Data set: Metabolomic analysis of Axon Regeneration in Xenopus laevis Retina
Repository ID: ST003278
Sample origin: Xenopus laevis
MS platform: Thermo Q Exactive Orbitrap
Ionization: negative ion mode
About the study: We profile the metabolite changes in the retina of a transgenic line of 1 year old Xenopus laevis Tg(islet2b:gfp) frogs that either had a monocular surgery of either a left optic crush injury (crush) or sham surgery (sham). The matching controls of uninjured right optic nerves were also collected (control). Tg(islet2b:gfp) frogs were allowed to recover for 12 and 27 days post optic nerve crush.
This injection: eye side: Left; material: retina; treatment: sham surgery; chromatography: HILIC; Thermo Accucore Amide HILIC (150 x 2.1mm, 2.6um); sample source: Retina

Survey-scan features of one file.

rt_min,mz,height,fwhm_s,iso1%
2.28,161.8490,3.5e3,7,-
2.28,172.0832,3.1e3,13,-
2.28,188.8608,3.0e3,16,-
2.28,238.9315,2.9e3,13,-
2.28,167.8507,2.7e3,17,-
2.28,87.7210,2.5e3,13,-
2.28,249.9421,2.3e3,14,-
2.30,82.9528,2.4e4,5,-
2.30,178.9766,7.0e3,14,-
2.35,193.8150,4.8e4,30,-
2.35,212.9788,3.7e4,57,-
2.35,221.8002,3.3e4,18,-
2.35,223.7984,2.8e4,27,-
2.35,198.8079,1.9e4,9,-
2.35,139.0009,1.9e4,5,-
2.35,142.8956,1.4e4,10,-
2.35,128.9585,1.2e4,6,-
2.35,164.0040,1.0e4,18,-
2.35,159.8685,9.5e3,9,-
2.35,305.9633,7.1e3,6,-
2.35,195.8055,4.1e3,34,-
2.38,92.0058,2.9e4,6,-
2.38,107.9926,1.7e4,7,-
2.38,102.9556,5.7e3,6,-
2.38,104.9527,2.6e3,9,-
2.38,87.7181,2.5e3,17,-
2.40,789.4377,2.3e3,7,-
2.40,87.7160,2.2e3,6,-
2.42,171.8312,2.5e3,15,-
2.45,82.9706,3.2e4,5,-
2.47,187.8604,4.7e4,4,4
2.47,139.0009,1.4e4,6,-
2.47,137.0081,9.3e3,5,-
2.47,159.8685,6.6e3,5,-
2.47,214.8795,4.6e3,5,-
2.47,197.8126,4.3e3,14,-
2.47,789.4605,2.2e3,7,-
2.52,187.8605,2.7e4,9,-
2.52,139.0010,1.9e4,9,-
2.52,105.9592,3.7e3,13,-
2.54,294.9823,7.3e3,64,-
2.56,187.8604,3.8e4,4,-
2.56,198.8079,2.2e4,24,-
2.56,128.9585,1.8e4,5,-
2.56,180.8990,1.3e4,14,-
2.56,197.8022,5.5e3,6,-
2.56,172.0834,2.8e3,12,-
2.56,87.7214,2.1e3,10,-
2.58,82.9706,4.0e4,6,-
2.58,181.0359,4.7e3,5,-
2.59,68.9944,1.7e4,13,-
2.59,135.0291,2.2e3,7,-
2.61,164.8353,4.8e4,9,-
2.61,421.2270,4.0e4,4,20
2.61,176.8166,3.0e4,4,-
2.61,248.9605,2.9e4,4,-
2.61,107.9926,2.2e4,7,-
2.61,129.9748,2.1e4,4,-
2.61,316.9480,1.5e4,4,-
2.61,135.9700,1.5e4,13,-
2.61,259.8164,1.4e4,7,-
2.61,264.9346,9.6e3,4,-
2.61,146.9650,8.3e3,4,-
2.61,196.9465,8.1e3,4,-
2.61,325.1845,7.2e3,6,-
2.61,384.9357,6.5e3,4,-
2.61,332.9222,6.1e3,5,-
2.61,114.0163,5.9e3,8,-
2.61,271.0062,4.5e3,8,-
2.61,311.1689,4.4e3,6,-
2.61,197.9627,4.2e3,7,-
2.61,170.9435,4.1e3,3,-
2.61,452.9232,3.0e3,37,-
2.61,207.9182,2.5e3,15,-
2.61,122.9747,2.1e3,5,-
2.65,190.9999,9.4e3,34,-
2.65,258.9848,5.5e3,46,-
2.65,180.9886,3.2e3,29,-
2.66,212.9788,4.2e4,13,-
2.66,194.9881,1.2e4,8,-
2.70,82.9706,4.0e4,6,-
2.70,222.0800,3.3e3,16,-
2.71,187.8603,2.4e4,13,-
2.71,180.8989,1.2e4,8,-
2.71,173.0843,7.4e3,14,-
2.71,271.0063,4.7e3,7,-
2.77,180.9724,2.7e4,4,-
2.77,102.9556,6.8e3,8,-
2.77,87.7191,2.2e3,22,-
2.78,105.0181,5.4e3,10,-
2.78,594.3223,2.3e3,15,-
2.80,194.9881,9.9e3,8,-
2.80,164.0040,8.4e3,6,-
2.82,200.1188,1.2e4,23,-
2.82,190.8940,4.7e3,20,-
2.82,87.7175,2.8e3,7,-
2.82,121.0032,2.3e3,35,-
2.82,169.9280,2.2e3,18,-
2.82,172.0105,2.2e3,16,-
2.85,172.0912,4.3e3,10,-
2.85,219.8446,2.3e3,6,-
2.85,87.7224,2.1e3,6,-
2.87,189.8574,1.8e4,9,-
2.87,139.0010,1.8e4,17,-
2.87,195.8052,5.0e3,10,-
2.87,312.9730,3.5e3,42,-
2.87,288.0878,2.5e3,50,-
2.89,137.0082,2.7e4,6,-
2.89,68.9944,1.9e4,10,-
2.89,186.0013,1.6e4,4,-
2.89,194.9881,9.2e3,4,-
2.89,265.1481,2.5e3,34,-
2.89,213.9822,2.4e3,24,-
2.91,128.9585,3.8e4,5,-
2.91,181.0361,3.0e4,5,7
2.91,186.1030,1.8e4,9,-
2.91,220.8139,8.8e3,13,-
2.91,157.8622,6.4e3,10,-
2.91,203.0182,6.2e3,21,-
2.91,169.8732,5.8e3,8,-
2.91,332.9222,5.7e3,7,-
2.91,105.0180,5.7e3,5,-
2.91,203.8440,5.3e3,10,-
2.91,118.9297,3.9e3,9,-
2.91,195.8040,3.7e3,8,-
2.91,225.8971,3.4e3,18,-
2.91,163.8461,3.3e3,9,-
2.91,197.9627,3.2e3,16,-
2.91,339.2001,3.2e3,18,-
2.91,197.8893,3.0e3,21,-
2.91,159.8592,3.0e3,13,-
2.91,208.9874,2.9e3,34,-
2.91,126.9039,2.8e3,27,-
2.91,145.9408,2.7e3,7,-
2.91,198.0264,2.7e3,15,-
2.91,131.0351,2.6e3,16,-
2.91,245.7926,2.5e3,23,-
2.91,207.9182,2.3e3,14,-
2.91,297.8693,2.2e3,14,-
2.92,118.0035,5.0e3,22,-
2.92,345.1835,3.5e3,28,-
2.94,190.9279,4.8e4,14,-
2.94,212.9788,4.5e4,27,-
2.94,148.0064,4.4e4,14,-
2.94,165.0004,4.1e4,21,-
2.94,171.0071,3.7e4,14,-
2.94,107.9927,3.5e4,12,-
2.94,189.8575,3.4e4,4,-
2.94,244.9853,3.2e4,90,-
2.94,259.8163,2.9e4,8,-
2.94,209.8334,2.8e4,8,-
2.94,68.9944,2.7e4,6,-
2.94,135.9700,2.4e4,7,-
2.94,170.8701,2.3e4,14,-
2.94,381.1603,2.2e4,14,-
2.94,158.8458,2.0e4,9,-
2.94,200.1188,2.0e4,6,-
2.94,176.8166,1.9e4,8,-
2.94,129.9748,1.9e4,7,-
2.94,144.9908,1.8e4,22,-
2.94,189.9310,1.7e4,8,-
2.94,172.8671,1.5e4,6,-
2.94,328.1280,1.4e4,14,-
2.94,102.9556,1.4e4,4,-
2.94,161.8415,1.4e4,8,-
2.94,138.8591,1.4e4,7,-
2.94,194.9881,1.4e4,6,-
2.94,206.0124,1.2e4,18,-
2.94,166.8324,1.2e4,8,15
2.94,316.9480,1.1e4,15,-
2.94,344.9792,1.1e4,109,-
2.94,173.0042,1.1e4,15,-
2.94,167.9310,1.1e4,8,-
2.94,179.9021,1.1e4,7,-
2.94,157.8717,1.0e4,9,-
2.94,235.9260,1.0e4,14,-
2.94,178.9766,1.0e4,39,-
2.94,188.8969,1.0e4,15,-
2.94,155.9696,9.8e3,8,-
2.94,164.0040,9.7e3,9,-
2.94,300.0969,9.6e3,16,-
2.94,221.8522,9.4e3,6,-
2.94,146.9650,8.5e3,21,-
2.94,219.8550,8.5e3,14,-
2.94,298.0966,8.3e3,12,-
2.94,159.8443,8.1e3,9,-
2.94,284.0810,8.0e3,8,-
2.94,383.1574,7.7e3,14,-
2.94,250.1116,7.1e3,15,-
2.94,161.8490,6.8e3,8,-
2.94,277.1307,6.7e3,8,-
2.94,119.9459,6.7e3,13,-
2.94,222.8295,6.4e3,19,-
2.94,418.0810,6.4e3,14,-
2.94,192.9283,6.4e3,9,-
2.94,270.0653,6.3e3,8,-
2.94,249.0993,6.3e3,8,-
2.94,138.0046,6.1e3,18,-
2.94,231.0708,6.1e3,8,-
2.94,265.8511,6.0e3,14,-
2.94,236.0958,6.0e3,17,-
2.94,298.9432,5.9e3,27,-
2.94,80.9730,5.9e3,6,-
2.94,156.0558,5.8e3,9,-
2.94,311.1689,5.8e3,14,-
2.94,228.9939,5.8e3,21,-
2.94,180.8129,5.8e3,15,-
2.94,258.8190,5.8e3,14,-
2.94,114.0163,5.6e3,14,-
2.94,218.1031,5.6e3,15,-
2.94,256.8219,5.6e3,12,-
2.94,232.1090,5.5e3,13,-
2.94,170.9435,5.5e3,9,-
2.94,253.8269,5.4e3,17,-
2.94,104.9527,5.2e3,13,-
2.94,150.9407,5.2e3,13,-
2.94,140.9118,5.2e3,18,-
2.94,263.1151,5.1e3,15,-
2.94,215.8681,5.1e3,25,-
2.94,117.0182,5.1e3,15,-
2.94,238.9316,5.1e3,8,-
2.94,287.0781,5.0e3,15,-
2.94,153.9912,5.0e3,22,-
2.94,321.1028,4.9e3,22,-
2.94,352.0729,4.8e3,13,-
2.94,179.8413,4.7e3,12,-
2.94,187.1064,4.7e3,9,-
2.94,159.8685,4.2e3,16,-
2.94,258.9160,4.1e3,6,-
2.94,115.0025,4.0e3,17,-
2.94,171.8702,4.0e3,14,-
2.94,145.9488,3.8e3,9,-
2.94,259.0011,3.8e3,29,-
2.94,257.0467,3.6e3,17,-
2.94,192.9893,3.6e3,13,-
2.94,248.8871,3.6e3,12,-
2.94,261.8133,3.6e3,15,-
2.94,271.0063,3.6e3,8,-
2.94,215.1380,3.6e3,19,-
2.94,157.9667,3.5e3,10,-
2.94,218.9923,3.5e3,9,-
2.94,89.0231,3.4e3,10,-
2.94,110.9988,3.4e3,38,-
2.94,222.8110,3.4e3,14,-
2.94,267.8482,3.2e3,16,-
2.94,188.9325,3.2e3,10,-
2.94,92.9268,3.2e3,17,-
2.94,368.0841,3.1e3,21,-
2.94,128.8769,3.1e3,19,-
2.94,188.8607,2.9e3,10,-
2.94,208.8264,2.9e3,13,-
2.94,181.8992,2.9e3,14,-
2.94,116.9274,2.9e3,16,-
2.94,211.8305,2.8e3,14,-
2.94,299.8663,2.8e3,7,-
2.94,210.8235,2.7e3,13,-
2.94,247.7897,2.7e3,12,-
2.94,400.9095,2.7e3,20,-
2.94,223.8492,2.6e3,13,-
2.94,94.9238,2.5e3,7,-
2.94,121.9429,2.4e3,14,-
2.94,117.0195,2.3e3,22,-
2.94,172.9406,2.3e3,14,-
2.94,152.9377,2.2e3,15,-
2.94,252.1087,2.2e3,23,-
2.94,75.0074,2.2e3,15,-
2.94,150.0022,2.1e3,8,-
2.98,362.9699,2.8e3,30,-
2.99,177.8441,5.2e3,14,-
2.99,185.0216,4.0e3,12,-
2.99,88.0027,3.7e3,25,-
2.99,181.8368,3.4e3,8,-
2.99,408.1792,2.3e3,24,-
3.01,130.9556,4.9e3,13,-
3.01,382.1636,4.4e3,25,-
3.03,287.0844,4.8e4,6,-
3.03,255.8222,4.8e4,5,-
3.03,190.9279,3.6e4,4,-
3.03,162.9815,3.1e4,64,-
3.03,198.8079,3.1e4,5,-
3.03,189.8575,3.0e4,3,-
3.03,155.8732,2.7e4,4,-
3.03,186.0013,2.5e4,5,-
3.03,136.8609,2.4e4,4,-
3.03,196.8108,2.4e4,5,-
3.03,214.1346,2.1e4,6,-
3.03,180.8990,2.0e4,5,-
3.03,176.8166,1.6e4,4,-
3.03,231.9315,1.6e4,4,-
3.03,386.0748,1.4e4,32,21
3.03,336.0779,9.9e3,6,-
3.03,168.9886,9.1e3,65,-
3.03,157.8717,8.7e3,5,-
3.03,259.0500,7.8e3,19,-
3.03,118.0135,7.7e3,10,-
3.03,155.9696,7.7e3,4,-
3.03,146.9376,7.5e3,4,-
3.03,391.1891,6.8e3,28,-
3.03,211.0647,6.8e3,19,-
3.03,314.1125,6.7e3,5,-
3.03,182.8960,6.0e3,6,-
3.03,157.8702,5.9e3,14,-
3.03,191.8545,5.9e3,16,-
3.03,163.8387,5.9e3,5,-
3.03,224.8266,5.6e3,4,-
3.03,222.0800,5.6e3,18,-
3.03,245.9473,5.3e3,5,-
3.03,142.8957,5.3e3,12,-
3.03,169.8732,5.0e3,4,-
3.03,262.9761,4.9e3,44,-
3.03,162.9020,4.7e3,15,-
3.03,384.9358,4.5e3,5,-
3.03,249.9421,4.3e3,16,-
3.03,125.8980,4.0e3,12,-
3.03,260.1406,4.0e3,7,-
3.03,246.1247,3.8e3,5,-
3.03,318.0873,3.6e3,4,-
3.03,214.8796,3.5e3,14,-
3.03,179.8396,3.2e3,15,-
3.03,305.9634,3.1e3,7,-
3.03,236.0805,3.1e3,15,-
3.03,122.9746,2.7e3,13,-
3.03,204.9437,2.4e3,12,-
3.03,201.1222,2.4e3,25,-
3.03,307.9607,2.2e3,9,-
3.03,224.0771,2.2e3,23,-
3.05,137.0082,2.5e4,3,-
3.05,248.9605,2.5e4,6,-
3.05,316.9480,9.9e3,7,-
3.05,264.9346,6.8e3,7,-
3.05,196.9465,5.6e3,9,-
3.05,172.0911,5.0e3,6,-
3.05,182.9879,3.1e3,5,-
3.05,145.9408,2.6e3,6,-
3.10,135.0302,2.1e4,7,-
3.10,144.9908,1.3e4,19,-
3.12,789.4098,2.6e3,21,-
3.13,82.9706,2.5e4,7,-
3.19,91.0020,6.9e3,7,-
3.19,91.0043,4.4e3,6,-
3.22,187.8604,2.3e4,4,-
3.22,128.9585,2.2e4,4,-
3.22,180.9724,2.2e4,4,-
3.22,198.8079,1.6e4,7,-
3.22,189.9309,1.2e4,4,-
3.22,157.8714,6.5e3,3,-
3.22,195.8159,2.2e3,8,-
3.24,193.8150,3.1e4,7,-
3.24,135.0302,2.9e4,7,-
3.24,148.0065,2.8e4,8,-
3.24,186.1030,1.6e4,13,-
3.24,107.9927,1.4e4,6,-
3.24,196.8108,1.1e4,13,-
3.24,234.9874,1.1e4,5,-
3.24,138.8591,1.1e4,8,-
3.24,135.9700,1.0e4,3,-
3.24,214.0214,9.5e3,16,-
3.24,173.0843,8.9e3,13,-
3.24,197.0311,8.0e3,15,-
3.24,187.0022,6.2e3,18,-
3.24,105.0181,6.1e3,4,-
3.24,102.9556,4.9e3,7,-
3.24,236.9845,4.5e3,16,-
3.24,185.0216,4.3e3,12,-
3.24,156.0558,3.9e3,7,-
3.24,172.0912,3.8e3,10,-
3.24,197.8123,3.6e3,7,-
3.24,117.0182,3.3e3,6,-
3.24,236.0958,3.2e3,4,-
3.24,260.1406,3.0e3,6,-
3.24,125.8981,3.0e3,24,-
3.24,195.0505,2.7e3,17,-
3.26,137.0082,2.2e4,5,-
3.26,129.9747,1.1e4,14,-
3.26,188.9993,2.3e3,15,-
3.29,789.4353,2.6e3,6,-
3.31,187.8604,1.6e4,10,-
3.31,164.0040,4.1e3,20,-
3.31,400.9096,2.6e3,20,-
3.33,118.0134,5.2e3,17,-
3.33,192.9283,4.0e3,19,-
3.33,215.8682,3.2e3,25,-
3.33,195.8162,2.2e3,9,-
3.34,107.9926,1.9e4,4,-
3.36,105.0181,1.2e4,6,-
3.36,138.8591,9.9e3,5,-
3.36,172.0835,4.7e3,23,-
3.36,452.9232,3.4e3,16,-
3.36,88.0027,3.3e3,10,-
3.36,225.8971,2.8e3,19,-
3.36,265.1481,2.3e3,20,-
3.38,87.7118,2.4e3,12,-
3.40,107.9927,2.8e4,4,-
3.40,102.9556,1.3e4,7,-
3.40,197.8012,3.7e3,15,-
3.40,104.9527,3.6e3,10,-
3.40,89.0231,3.2e3,8,-
3.41,222.0801,5.3e3,10,-
3.41,174.0940,5.0e3,13,-
3.41,182.0219,4.6e3,9,-
